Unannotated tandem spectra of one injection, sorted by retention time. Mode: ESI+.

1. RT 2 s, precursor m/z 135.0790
84.0320 12
93.0448 100
94.0527 78
135.0792 63

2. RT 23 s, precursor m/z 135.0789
84.0319 11
93.0448 100
94.0526 83
135.0791 63

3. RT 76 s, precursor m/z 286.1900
87.0442 100
131.0702 17
219.1228 21
237.1339 7
241.0745 6

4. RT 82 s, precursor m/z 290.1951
123.0440 15
139.0389 32
151.0755 10
165.0547 5
192.9099 5
209.1165 5
237.1120 4
248.8999 8
259.1150 100

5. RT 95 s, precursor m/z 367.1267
163.0278 6
189.0432 7
207.0539 14
233.0696 19
251.0797 13
277.0954 28
321.1218 100
322.1252 5

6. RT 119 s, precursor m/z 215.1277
56.9653 32
71.0495 38
81.0701 75
95.0493 29
95.0856 96
99.0441 24
101.0599 25
102.0551 24
109.0647 34
109.1010 25
111.0805 31
119.0856 28
123.0805 33
127.1117 86
133.1012 54
137.0962 37
139.0755 20
145.0335 25
151.0757 38
151.1118 61
154.0382 24
155.1068 83
160.0387 45
179.0706 73
179.1068 100
181.0859 20
197.1173 74
215.1261 73

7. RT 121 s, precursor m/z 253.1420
71.0496 6
81.0701 7
85.0651 9
95.0493 10
95.0857 11
99.0441 15
105.0699 6
107.0855 7
109.0650 15
123.0805 10
125.0598 9
135.0805 10
137.0961 6
147.0806 6
147.1168 7
153.0912 8
159.0809 18
165.0910 7
175.1117 19
177.0912 7
189.1276 8
193.1222 8
199.1117 8
207.1386 6
217.1217 10
235.0964 8
235.1331 17
253.1410 100

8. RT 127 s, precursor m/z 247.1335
56.9652 25
83.0857 57
93.0699 25
95.0490 30
95.0855 28
99.0441 68
107.0853 25
109.0649 29
119.0856 35
123.0805 50
124.0871 37
133.1011 27
135.0805 30
145.1009 25
153.0911 60
159.0812 24
159.1170 23
165.0909 36
169.0864 69
175.0638 24
183.1020 56
189.0918 25
193.1220 47
199.1114 45
211.1325 100
212.1365 25
229.1039 34
247.1311 50

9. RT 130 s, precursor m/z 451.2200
99.0231 1
107.0488 2
109.0651 1
137.0599 11
158.8266 1
167.0698 1
181.0842 5
267.1525 1
293.0151 3
393.2090 20
451.2148 100

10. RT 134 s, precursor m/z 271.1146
68.0498 3
92.0495 9
99.0441 6
108.0444 23
110.0602 3
127.0753 4
135.0804 4
156.0114 77
159.0806 4
193.1223 3
217.1227 3
235.1328 5
271.1152 100

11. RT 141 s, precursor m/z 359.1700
70.0656 6
199.0641 16
217.0751 100
235.0856 56
359.1742 33

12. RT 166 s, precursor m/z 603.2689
227.0587 18
245.0695 100
263.0799 56
415.1638 100
416.1668 6

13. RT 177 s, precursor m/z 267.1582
81.0700 12
93.0700 11
95.0493 12
95.0855 13
99.0441 31
107.0856 15
109.0649 17
119.0855 12
121.0649 13
121.1009 11
123.0803 15
131.0856 19
133.1010 11
135.0801 13
145.1014 18
149.0963 14
167.1068 14
171.1168 28
173.0961 26
185.1323 13
189.1273 24
191.1067 36
207.1380 14
209.1174 31
213.1274 16
231.1382 43
249.1483 38
267.1568 100

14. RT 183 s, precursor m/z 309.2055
59.0497 30
71.0494 40
81.0701 28
85.0649 42
93.0699 34
95.0855 35
99.0441 100
99.0805 32
107.0855 54
109.0648 53
109.1012 31
119.0856 29
121.1013 53
123.0804 48
125.0961 39
127.0754 54
127.1118 29
133.1012 28
135.0806 42
145.1012 31
149.0962 28
151.1118 26
163.1120 41
205.1223 32
209.1534 31
273.1845 38
291.1949 58
309.2032 65

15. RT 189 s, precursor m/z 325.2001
71.0494 27
81.0700 15
93.0700 16
95.0491 16
95.0856 20
97.0648 15
99.0441 51
101.0598 23
107.0856 20
109.0648 23
109.1015 12
111.0804 13
119.0855 17
121.0648 12
121.1011 13
123.0805 27
125.0960 19
135.0806 15
137.0962 14
149.0962 13
153.0910 16
161.0964 15
165.0908 14
183.1016 21
209.1153 16
289.1793 24
307.1897 21
325.1986 100

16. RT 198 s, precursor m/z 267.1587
81.0701 36
85.0650 31
93.0701 28
95.0856 35
97.0647 27
99.0441 62
101.0598 31
105.0700 28
107.0854 31
109.0649 35
111.0804 27
119.0855 24
121.1012 37
123.0806 37
135.0804 35
145.1015 27
147.1173 24
149.0961 26
167.1067 26
171.1172 28
183.1019 24
189.1277 38
191.1067 44
207.1382 25
209.1172 60
231.1380 40
249.1481 71
267.1555 100

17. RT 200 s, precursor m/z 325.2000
71.0494 66
81.0700 27
85.0649 29
93.0698 31
95.0491 31
95.0855 45
97.0649 28
99.0441 93
105.0701 26
107.0856 35
109.0648 49
119.0856 38
121.1012 30
123.0804 66
125.0960 38
127.0753 27
133.1010 30
135.0804 32
137.0961 29
149.0961 27
151.1115 28
165.0909 31
179.1066 26
183.1015 27
271.1681 26
289.1792 50
307.1899 48
325.1987 100

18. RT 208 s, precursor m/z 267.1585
71.0493 21
81.0700 28
85.0647 22
93.0700 22
95.0492 19
95.0855 31
97.0647 23
99.0441 48
105.0699 23
107.0856 31
109.0648 24
111.0803 26
119.0856 24
121.1012 35
123.0805 38
125.0960 27
127.1115 19
133.1012 20
135.0803 20
149.0960 29
163.1118 24
189.1273 23
191.1061 29
207.1386 19
209.1172 48
231.1381 37
249.1485 57
267.1562 100

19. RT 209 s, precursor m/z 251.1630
59.0495 7
71.0495 5
81.0701 9
85.0647 7
93.0699 12
95.0854 9
99.0442 6
105.0699 7
107.0855 11
109.0650 9
109.1010 7
119.0859 6
121.1011 7
123.0806 8
125.0961 5
131.0854 6
133.1011 9
145.1011 8
147.1168 9
151.1119 6
165.1275 6
173.1327 5
175.1122 8
191.1068 6
233.1174 6
233.1535 11
247.0855 11
251.1618 100

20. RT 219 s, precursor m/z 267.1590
71.0494 18
81.0701 27
85.0649 17
93.0699 20
95.0491 14
95.0855 23
99.0440 32
107.0856 19
109.0649 23
109.1012 18
111.0804 24
119.0854 20
121.0650 16
121.1011 23
123.0802 20
125.0962 18
145.1008 14
161.0962 14
163.1120 17
167.1062 17
189.1269 16
191.1069 19
207.1382 16
209.1170 52
213.1277 14
231.1382 25
249.1485 49
267.1566 100

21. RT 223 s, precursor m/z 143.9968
56.9653 11
70.0129 14
79.0181 100
84.9598 12
88.0232 58
121.9661 9
122.0192 9

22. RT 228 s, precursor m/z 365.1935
81.0702 10
85.0650 8
93.0698 11
95.0492 10
95.0855 15
99.0442 12
99.0805 7
107.0855 13
109.0646 9
109.1012 9
111.0805 9
119.0856 10
121.0646 7
121.1009 10
123.0803 10
125.0960 13
127.0754 7
127.1116 8
133.1011 8
135.0801 11
139.1117 12
149.0961 9
153.0907 7
173.1179 9
193.1219 7
293.2115 13
347.1847 11
365.1933 100

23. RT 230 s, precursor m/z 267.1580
69.0703 8
81.0700 15
85.0648 9
93.0700 11
95.0491 8
95.0855 13
97.0647 9
99.0442 13
105.0699 8
107.0856 13
109.0286 7
109.0649 12
111.0803 8
121.1013 14
123.0803 10
125.0597 10
125.0961 10
133.1011 11
147.1171 7
149.0961 9
167.1067 9
191.1067 10
207.1371 8
209.1172 34
231.1379 10
249.1484 19
249.1845 13
267.1565 100

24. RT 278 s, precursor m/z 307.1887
71.0858 25
81.0701 29
83.0856 19
93.0699 31
95.0856 29
97.0647 24
99.0803 20
105.0698 21
107.0855 26
109.0648 23
109.1012 27
119.0853 22
121.1012 19
123.0802 26
127.1116 30
133.1013 16
134.0963 18
135.0804 28
145.1014 19
147.1171 25
149.0963 25
153.0909 20
163.1117 19
189.1275 16
191.1066 22
193.1223 24
289.1795 54
307.1880 100

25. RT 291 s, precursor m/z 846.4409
107.0855 4
119.0855 100
135.0804 30
281.1377 4
415.2115 12

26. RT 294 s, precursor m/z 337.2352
57.0704 5
69.0703 4
71.0859 6
81.0700 10
93.0699 8
95.0856 9
99.0441 5
99.0806 7
105.0699 5
107.0855 8
109.0647 6
109.1014 8
119.0852 8
121.1011 7
123.0803 6
125.0595 4
125.0962 5
133.1009 5
145.1011 4
149.0963 5
151.1121 9
207.1017 6
209.1175 15
301.1791 6
301.2162 5
319.1913 5
319.2263 8
337.2349 100

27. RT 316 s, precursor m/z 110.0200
77.9989 6
86.0065 4
87.0041 100
96.0093 12

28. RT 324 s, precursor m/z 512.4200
89.0597 100
133.0858 66
177.1121 16
327.2010 26

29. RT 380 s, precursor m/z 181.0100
97.0635 7
98.9614 8
116.9720 100
139.0742 14
139.9880 50

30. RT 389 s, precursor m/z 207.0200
73.0651 18
115.9642 100
116.0529 5
122.0713 6
133.9747 27
137.0822 15
156.9909 6
164.0934 5
165.0770 4
165.1137 12
179.0931 5
184.0020 11

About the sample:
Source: Homo sapiens
Mass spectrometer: Q Exactive
Material: anal region
Method: C18 positive ESI, Q Exactive
Extract: ethanol-water (9:1)
Clinical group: healthy
Project: Amerindians UrbanizationGradient
